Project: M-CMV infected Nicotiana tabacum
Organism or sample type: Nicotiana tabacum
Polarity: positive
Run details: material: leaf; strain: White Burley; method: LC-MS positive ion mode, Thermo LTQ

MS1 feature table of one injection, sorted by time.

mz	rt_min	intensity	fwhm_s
536.3	4.60	1.7e4	18
380.4	4.60	1.5e4	8
255.3	4.60	1.5e4	6
591.4	4.60	1.4e4	2
533.5	4.60	1.1e4	8
254.2	4.61	2.1e4	3
586.2	4.61	1.8e4	3
450.0	4.61	1.5e4	2
439.3	4.62	5.1e4	2
440.3	4.62	2.7e4	2
510.3	4.62	1.4e4	8
230.3	4.62	4.3e4	2
268.1	4.62	3.0e4	2
134.1	4.62	2.3e4	2
432.4	4.62	2.1e4	3
282.1	4.62	1.1e4	4
144.1	4.62	1.1e4	22
216.2	4.63	4.2e4	2
968.1	4.64	3.7e4	3
386.3	4.64	2.9e4	3
518.2	4.64	2.1e4	3
703.0	4.64	1.7e4	2
761.5	4.64	1.6e4	2
238.2	4.64	1.5e4	3
733.6	4.64	1.2e4	3
893.7	4.64	1.2e4	3
465.5	4.64	1.1e4	8
291.3	4.64	5.7e4	2
388.2	4.64	5.1e4	2
308.2	4.64	4.5e4	2
395.3	4.64	3.0e4	2
371.3	4.64	2.7e4	3
372.3	4.64	2.6e4	3
387.4	4.64	2.6e4	3
393.4	4.64	2.3e4	3
220.1	4.64	2.3e4	3
326.3	4.64	1.8e4	2
327.4	4.64	1.7e4	2
218.1	4.64	1.6e4	12
794.0	4.64	1.6e4	4
